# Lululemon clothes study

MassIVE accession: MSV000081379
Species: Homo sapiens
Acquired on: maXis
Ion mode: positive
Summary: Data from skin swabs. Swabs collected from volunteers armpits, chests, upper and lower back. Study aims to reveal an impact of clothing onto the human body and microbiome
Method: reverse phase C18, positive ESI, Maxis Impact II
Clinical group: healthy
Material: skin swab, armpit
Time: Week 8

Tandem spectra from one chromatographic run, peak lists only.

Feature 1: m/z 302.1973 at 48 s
302.1957=100
300.1747=20
294.0987=24
286.1344=20
285.0238=15
283.1542=18
276.0713=15
266.1136=15
241.1173=20
228.1299=20
213.0882=21
205.0233=30
202.1062=26
183.1205=28
177.0860=18
171.1109=16
158.1133=26
157.0807=20
141.0560=24
123.1201=12
112.0789=32
102.0919=22

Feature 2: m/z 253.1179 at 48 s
253.1174=100
235.1105=7
228.0306=5
217.9353=4
216.1193=7
206.9841=9
201.9269=5
201.1269=3
200.9461=8
197.1056=6
195.1144=7
184.2190=5
169.0177=7
167.0558=8
152.0647=6
139.0507=9
128.0858=4
122.0969=11
109.0614=6
102.9681=6

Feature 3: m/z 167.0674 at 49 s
167.0691=100
151.0766=17
149.9552=11
148.9764=18
139.1350=25
138.0635=15
131.0508=10
120.0808=37
97.9919=13

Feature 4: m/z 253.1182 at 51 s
253.1174=100
245.0607=15
237.0130=8
235.1159=11
234.9512=10
229.0122=10
216.0989=8
213.0447=9
195.1089=11
195.0867=8
195.0561=8
161.0896=15
139.0507=24
138.0238=9
97.0649=11

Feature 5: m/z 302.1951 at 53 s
302.1987=100
299.9540=13
257.9835=18
256.8907=14
245.0450=10
243.0477=16
241.1483=14
236.8933=15
227.0964=13
226.1041=18
221.0776=21
208.0570=20
207.1044=11
203.0690=12
187.1498=15
180.1094=15
157.0758=34
123.1157=15
110.0683=18
103.0833=18
102.0915=38
99.0652=20

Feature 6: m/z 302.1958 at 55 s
302.1954=100
290.1642=17
277.1547=8
254.1215=17
214.1216=18
187.1064=17
176.1070=14
169.1215=9
165.0580=16
161.0947=4
158.0984=18
157.0838=41
157.0599=8
156.1413=8
141.0893=15
123.1158=12
103.0773=15
102.1131=14
102.0910=68
102.0749=12

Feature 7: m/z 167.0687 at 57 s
167.0690=100
151.0767=31
149.0908=23
146.0402=27
139.0246=23
137.0266=20
131.0873=15
120.0817=19
107.0844=22
84.9588=10
84.0581=28
80.9345=11

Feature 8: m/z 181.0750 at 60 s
181.0738=100
176.1252=7
165.0619=10
164.1061=15
163.9735=13
163.0593=22
161.9904=13
159.9835=18
159.9676=11
159.0636=10
157.9729=11
141.9545=10
137.0987=14
137.0777=10
135.0798=16
108.0571=13

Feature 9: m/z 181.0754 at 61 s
181.0732=100
172.0865=12
169.0125=9
165.0956=13
161.0717=12
159.9656=21
158.9808=13
141.9568=15
137.0847=10
125.9960=13
123.0493=10
97.9642=9
97.0635=10

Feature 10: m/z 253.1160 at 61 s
253.1152=100
242.1573=37
236.1155=25
236.0327=19
234.9508=23
234.8775=30
234.1517=23
225.1049=29
221.0715=29
209.0462=28
209.0088=37
207.1219=24
207.0986=27
206.1168=29
203.0518=28
166.0842=35
151.0912=20
138.0284=29
135.1146=19
125.0566=19
122.0550=30
109.1009=29

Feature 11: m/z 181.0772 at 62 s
181.0748=100
177.9801=15
177.9349=10
165.0514=11
164.0934=11
163.1127=13
159.9699=30
159.9414=12
157.1056=12
156.1385=11
147.0695=13
147.0019=9
145.0838=8
141.9558=12
139.0738=11
138.0657=12
131.9687=15
123.0448=13
121.0647=19
98.9324=9
93.0715=10

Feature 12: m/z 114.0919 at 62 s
114.0906=100
97.0655=23

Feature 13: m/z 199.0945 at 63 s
199.0932=100
181.1394=21
181.0831=20
181.0512=15
180.1063=25
177.0486=24
163.0704=19
161.0942=12
154.0946=16
152.0815=20
139.0783=15
135.0565=18
129.0881=25
111.0816=22

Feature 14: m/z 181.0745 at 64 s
181.0742=100
170.0650=12
168.0711=10
164.0932=12
163.0624=8
159.9677=14
159.0684=12
148.9858=7
146.0615=9
139.0712=8
138.0890=10
137.0798=14
136.0373=19
133.0230=18
123.0734=16
122.0548=9

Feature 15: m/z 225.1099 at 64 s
225.1084=100
223.1071=20
221.0356=22
217.0625=15
209.1467=14
208.0968=20
207.1470=12
192.0688=22
185.0656=15
179.0650=17
167.0632=19
151.0885=24
150.0963=17
148.0733=30
143.1042=13
127.1047=17
127.0643=22
123.0756=13
111.9817=19
90.9739=14

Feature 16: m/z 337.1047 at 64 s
337.1001=100
335.1873=18
281.1499=18
261.1046=11
252.8461=14
225.1075=17
220.0656=20
211.1039=11
210.1126=14
209.1236=18
207.0639=17
206.0907=14
205.0965=17
201.0982=17
199.0925=18
196.9906=21
191.0159=21
175.1168=20
173.0070=17
153.0408=12
136.0814=19
116.0451=20

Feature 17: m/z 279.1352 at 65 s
263.1000=30
261.0302=28
255.8981=30
237.0672=43
234.0200=100
222.0995=30
221.0649=42
217.0945=45
183.1010=41
179.0452=85
177.0986=54
174.0588=36
158.0251=46
139.0546=45
137.0843=48
136.0789=28
136.0510=36
118.0638=48
116.0695=55
116.0171=36
109.0319=39
95.1170=55

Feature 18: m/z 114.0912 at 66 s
114.0895=100
97.0280=19
87.0417=16
79.9359=22

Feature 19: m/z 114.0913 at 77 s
114.4866=2
114.0910=100
113.0570=6

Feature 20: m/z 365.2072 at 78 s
350.0495=11
349.1416=9
251.0982=10
223.1013=10
211.0317=10
206.0988=23
206.0651=9
205.0966=85
205.0676=11
204.0802=9
189.0746=24
188.0699=100
183.0932=11
171.0664=9
170.0558=12
146.0619=14
145.0813=8
144.0807=9
139.0526=13
130.0630=10
115.1139=10
107.0842=8

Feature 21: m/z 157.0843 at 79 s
157.0837=100
139.0750=16
138.9982=8
114.0563=14
111.0836=18
97.9619=14
84.9567=17

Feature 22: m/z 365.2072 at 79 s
351.2458=5
274.1050=4
253.1372=4
217.1591=4
209.1003=4
207.0550=4
206.0972=13
205.0962=57
204.0769=4
189.0725=17
188.1066=4
188.0705=100
188.0401=6
187.0864=4
176.0375=4
171.0634=6
170.0580=6
159.0916=4
146.0578=9
139.0405=4
130.0673=4
118.0655=10

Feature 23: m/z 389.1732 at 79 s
371.1137=19
369.8794=18
354.1892=27
337.1988=18
329.1076=15
276.0339=24
244.1222=19
235.0813=20
229.1141=17
227.1165=22
206.0990=16
205.0965=100
205.0311=16
188.0706=60
188.0410=19
184.1075=15
183.1468=20
154.1043=17
149.0196=19
133.1004=21
129.0857=22
116.0728=17

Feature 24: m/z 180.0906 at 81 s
177.0434=91
171.0847=79
171.0248=91
163.0847=44
163.0542=44
161.0944=62
144.1067=100
143.0163=91
112.0450=100

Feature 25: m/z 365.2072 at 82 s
315.0922=10
314.1137=7
258.1469=7
258.1180=10
252.0685=10
248.0596=8
207.1000=9
206.1485=11
205.1353=8
205.0978=65
194.9143=7
190.0855=8
190.0702=7
189.0717=20
188.0713=100
183.0991=13
162.0059=8
159.0890=7
146.0629=16
144.0813=9
138.0215=7
127.0826=8

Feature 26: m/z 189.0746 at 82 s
189.0730=54
180.0293=16
173.1621=15
173.0075=15
171.1006=15
171.0616=16
170.0619=74
160.0777=36
153.0955=18
147.0625=35
147.0383=14
146.0603=100
144.0824=35
143.1070=21
143.0706=40
142.0560=16
131.9597=28
118.0838=25
118.0647=46
107.0494=14
91.0577=21
84.9625=25

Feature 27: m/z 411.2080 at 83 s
334.1461=18
317.1208=14
269.0324=20
266.0876=15
255.0873=14
251.1009=22
243.0788=14
241.2318=18
229.1176=16
213.1027=15
211.0986=14
208.0915=20
198.0714=16
188.0670=17
185.1094=15
185.0904=14
183.1826=19
183.0983=100
181.0701=13
181.0353=14
156.0799=17
101.0613=14

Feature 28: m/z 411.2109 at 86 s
394.2032=15
329.1155=13
308.1799=14
253.0997=12
252.1121=15
251.1613=13
251.1297=15
251.0997=34
250.9751=13
248.1123=20
239.1419=17
229.1172=12
228.0694=17
184.0996=14
183.1000=100
181.0564=17
165.0871=13
157.0805=15
156.0763=34
152.0374=12
143.1059=18
110.0731=15

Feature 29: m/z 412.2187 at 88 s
412.2170=59
367.1083=15
339.1255=16
254.1048=13
253.0073=17
252.1106=14
251.0995=43
251.0569=18
251.0180=16
250.0640=16
225.0686=15
221.1126=13
184.1034=27
183.0989=100
183.0678=17
183.0312=20
178.0011=13
171.0793=16
156.0768=42
145.0524=15
128.1035=19
110.0701=42

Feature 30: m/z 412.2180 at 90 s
412.2166=100
410.1965=31
402.1375=37
394.2148=30
365.0744=26
347.1386=27
293.0989=33
280.1229=28
267.1104=28
251.1066=42
243.1067=30
211.1391=23
205.1773=28
184.1055=29
183.0999=55
171.0771=25
157.0882=23
156.0757=74
155.0878=24
152.0155=24
128.1096=27
111.0839=28

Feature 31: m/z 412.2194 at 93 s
412.2195=96
395.1864=42
394.2125=36
349.1855=21
331.1708=20
311.1109=20
282.1058=24
257.1681=21
253.1029=34
251.1297=24
251.1013=35
249.0763=23
247.0876=20
239.1019=20
217.0773=19
183.0933=24
156.0776=100
156.0489=22
155.0926=24
132.0990=22
111.0782=30
110.0702=38

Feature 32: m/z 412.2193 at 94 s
412.2200=100
398.8969=18
395.2302=29
394.2101=19
347.1123=16
267.1071=16
266.1239=16
251.1222=28
251.0889=31
250.0895=18
239.1143=18
235.0881=17
211.1013=18
185.0415=17
183.0998=17
162.0244=20
156.1137=16
156.0778=16
128.0947=17
111.0775=24
110.0752=17
99.0830=18

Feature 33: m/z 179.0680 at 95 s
179.0689=100
163.1432=45
161.0590=32
159.9615=53
146.1219=58
125.0945=50
110.9516=56

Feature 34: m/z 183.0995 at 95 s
183.0987=100
181.0807=5
180.8637=2
177.9802=5
167.1085=5
167.0777=4
167.0680=5
165.0884=4
164.9721=3
162.0082=2
159.9698=11
153.1002=5
141.9585=2
141.9395=4
137.0917=4
123.0449=4
116.9739=6
107.0492=4
101.0612=5
97.9692=6
97.0655=4

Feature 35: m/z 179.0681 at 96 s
179.0686=100
169.0849=57
159.9676=82
146.8402=55
142.0582=33
128.0248=69
126.9882=47
95.9737=53
84.9386=59

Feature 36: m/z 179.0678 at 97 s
179.0668=100
173.0438=32
161.0452=66
159.9740=68
156.0165=91
151.0690=64
145.1077=39
143.0972=80
138.0586=34
124.0652=55
119.1050=91

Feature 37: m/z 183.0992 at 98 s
183.0988=100
177.9816=7
165.0901=7
159.9702=17
156.0738=7
141.9564=7
140.0501=7
137.1150=8
130.9662=6
125.0587=9
123.0956=10
123.0802=7
120.9793=8
113.9269=8
102.0928=7
85.0634=6

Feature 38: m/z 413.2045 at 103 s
413.2062=100
395.1198=28
348.1523=19
311.0973=24
301.0760=22
287.0582=20
267.1057=19
257.1442=29
257.0312=19
255.1255=38
250.0929=22
222.0887=20
215.0578=19
204.0976=22
182.1651=22
178.0955=35
170.1432=26
158.0908=23
156.0736=68
130.0461=22
111.0755=22
110.0683=22

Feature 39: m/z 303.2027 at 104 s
303.2010=100
285.1875=77
260.0183=23
226.1473=37
215.0605=24
209.1094=21
203.0602=19
201.0972=40
199.0364=19
197.0914=24
192.0910=34
184.0693=33
181.0484=19
175.1196=27
167.1045=21
158.0944=19
149.1051=21
144.1234=23
141.0511=32
137.0567=23
113.0613=23
100.0746=19

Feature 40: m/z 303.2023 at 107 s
303.2017=100
287.7531=19
268.1660=17
226.1454=18
203.0373=17
201.0950=16
195.0862=20
184.0778=15
179.0362=15
176.0642=16
172.0680=15
158.0961=28
153.0901=15
151.9956=14
141.0865=16
137.0589=17
130.9889=15
130.0811=13
129.0995=15
111.0837=21
110.1098=21
107.0718=14

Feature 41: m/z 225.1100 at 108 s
225.1089=100
209.1038=7
209.0721=10
207.1370=10
202.9837=8
197.1474=15
191.1484=8
188.9739=10
182.9884=10
176.1014=11
167.1097=12
161.1001=13
156.0789=9
151.0741=13
139.0620=13
127.1094=9
125.0789=14
120.0371=13
109.1029=6
99.0869=12

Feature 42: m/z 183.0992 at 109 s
183.0989=100
174.9828=5
167.0326=7
167.0094=6
166.0907=7
165.0842=11
165.0541=7
155.1126=10
154.0628=7
142.0914=7
138.0614=8
137.0661=5
133.0646=8
133.0307=9
125.9848=7
125.0599=8
123.0428=7
112.9555=6
110.0390=5
109.0635=6
107.0493=8
97.0635=10

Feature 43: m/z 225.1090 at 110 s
225.1103=100
217.1011=23
209.1903=17
209.1528=17
203.0632=18
201.9863=23
199.1125=15
195.0142=17
191.1402=17
189.1493=19
186.0670=17
186.0018=25
183.0882=19
167.0712=28
166.1176=18
165.1078=14
153.0559=16
141.9585=16
127.0757=22
114.0928=20
95.0493=30
85.0634=23

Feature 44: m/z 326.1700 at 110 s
326.1735=100
299.0543=26
289.1132=30
281.1504=21
279.1072=23
278.0701=35
269.1303=23
265.1755=24
264.1646=30
245.1041=23
234.1335=51
233.0986=27
209.1701=23
193.1415=21
150.1454=26
128.1083=26
123.0449=28
122.0660=22
115.0756=25
112.0852=26
110.0724=30
109.0676=28

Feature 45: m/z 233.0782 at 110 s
233.0746=100
231.1355=14
217.1451=26
217.1069=19
217.0864=21
215.0811=16
214.0630=14
213.0503=18
205.0774=21
200.0493=19
199.1322=19
199.0900=32
189.1109=25
189.0534=6
188.1303=28
181.0433=41
155.1077=15
97.0675=22

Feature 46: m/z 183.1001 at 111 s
183.0990=100
179.1136=11
177.9819=21
167.0093=8
166.0918=13
165.0935=35
165.0616=7
159.9700=16
156.1360=9
155.1151=8
147.0622=7
142.0486=7
137.0963=8
136.0746=9
131.0369=9
126.0607=7
123.0837=9
121.0713=10
113.0973=8
107.0471=7
99.0444=6
95.0823=13

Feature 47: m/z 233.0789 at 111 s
233.0826=100
224.0781=17
216.0781=20
215.0810=12
215.0342=10
208.9857=12
205.0601=21
199.1770=17
199.0927=22
187.0161=12
186.1511=13
183.8973=14
169.0512=14
167.1122=14
167.0788=20
156.0614=20
144.1306=18
137.0590=15
125.0922=12
101.0571=11
86.0969=13

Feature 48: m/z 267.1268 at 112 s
267.1286=100
251.2372=19
251.0888=16
250.1052=16
249.1350=26
229.0178=16
215.1394=24
210.9508=21
207.0641=20
201.0758=29
193.0528=38
193.0307=19
186.0179=26
181.0512=14
178.1236=26
174.1144=29
169.0434=20
167.1045=19
132.0991=22
129.0543=22
114.0885=28
111.0691=22

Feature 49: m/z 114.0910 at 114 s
114.0926=100
95.0855=12

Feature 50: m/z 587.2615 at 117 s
587.2669=30
584.2390=11
577.6726=13
501.1707=13
315.1393=15
315.1153=18
314.1180=18
313.1159=100
312.1920=28
312.1637=10
311.1614=11
311.1426=13
310.1031=10
297.1435=13
292.0909=10
289.1092=11
268.0993=11
266.0977=11
257.1459=14
183.0426=13
172.0372=13
139.0482=11

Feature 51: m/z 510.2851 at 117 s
297.1383=7
277.1679=5
276.1652=24
276.0782=4
275.1604=100
275.0864=4
259.1545=6
258.1554=25
257.1496=89
240.1236=6
239.1354=11
236.1312=10
212.1359=6
211.1682=5
168.9144=4
147.0774=21
130.0530=17
129.0648=16
122.0267=18
111.0816=26
101.0732=9
97.1049=5

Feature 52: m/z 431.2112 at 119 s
373.1048=6
329.1127=17
275.1605=36
271.0943=6
269.0861=15
268.1006=8
258.1552=23
257.1506=100
245.0421=7
228.0730=6
221.0413=7
219.0614=13
209.0696=6
203.0344=7
201.0550=12
183.0413=12
166.0177=6
147.0778=9
130.0485=6
129.0658=12
111.0782=16
84.0436=12

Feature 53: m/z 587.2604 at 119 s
353.1160=12
316.1926=17
314.1149=24
313.1148=100
312.1964=42
311.1578=30
292.0909=15
291.0843=14
283.0606=14
269.0784=15
268.0946=15
266.1983=14
257.1487=21
257.1272=27
251.1051=17
249.1492=13
248.1694=12
233.0745=14
183.0372=12
173.0495=16
139.0364=14
131.0554=13

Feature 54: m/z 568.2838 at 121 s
547.2121=7
544.9969=11
527.8211=9
383.1346=9
366.1446=10
364.1771=9
349.1825=8
319.1313=8
297.1414=100
295.1628=8
293.1229=9
279.1303=24
268.0959=8
262.1059=14
257.1489=11
257.1047=9
252.0558=8
240.1196=9
221.0925=10
211.1392=7
204.1034=9
162.0160=7

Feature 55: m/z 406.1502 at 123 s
404.2292=17
386.2518=16
358.1447=17
304.0836=17
303.0854=100
289.1542=17
285.0760=17
273.0818=17
272.0856=20
267.1610=16
267.0601=16
258.1501=20
241.1485=17
219.1337=21
213.1087=20
210.9744=17
207.0874=19
183.1046=24
161.0594=20
151.0399=35
132.0742=21
115.1013=20

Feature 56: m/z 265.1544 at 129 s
249.1404=32
248.1030=38
238.0965=37
227.1115=41
226.1252=38
220.0544=33
219.1543=31
218.1722=38
218.1443=33
203.0521=32
189.1221=38
173.0573=36
172.1383=36
167.0909=31
166.0857=100
155.0729=44
146.0860=36
121.0876=33
121.0649=36
120.0841=37
113.0552=36
101.1034=32

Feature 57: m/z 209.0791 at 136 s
209.0779=100
199.0563=11
194.0568=22
193.0474=4
190.0596=11
179.0268=11
178.0588=17
175.0855=7
169.1264=8
167.0686=7
166.0508=12
165.0950=11
163.1153=11
162.1021=8
148.1123=10
145.0503=7
121.0648=6
119.0877=12
109.0572=10
98.0273=7

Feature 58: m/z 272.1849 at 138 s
272.1849=100
257.1523=14
256.0422=16
254.1163=14
253.1582=14
235.1278=13
225.1317=13
213.0884=16
207.1415=16
196.0639=13
195.1003=14
193.1193=17
191.1065=13
184.0405=20
183.1042=15
179.0604=18
173.0911=15
123.1173=65
115.0450=13
111.1027=17
102.0586=18
95.0473=14

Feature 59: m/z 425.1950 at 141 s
425.2000=100
407.1867=33
396.1494=34
389.1694=33
360.4241=34
323.1602=26
305.1045=30
295.1191=59
293.0832=33
275.0651=68
258.0595=30
257.0595=67
225.0810=26
211.0933=26
196.0724=26
187.0462=30
183.1000=30
172.0412=39
150.0783=26
127.0420=30
123.0427=28
109.1050=26

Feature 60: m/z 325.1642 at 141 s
325.1617=100
323.1576=45
323.1480=36
308.1383=30
303.1180=23
291.0974=26
280.1628=23
273.1900=24
271.1760=29
262.1455=24
248.1220=30
247.0566=23
239.1298=29
232.1296=27
204.1117=24
167.0943=30
165.0540=30
145.0574=27
142.1246=23
141.0607=23
115.0715=30
99.0462=32
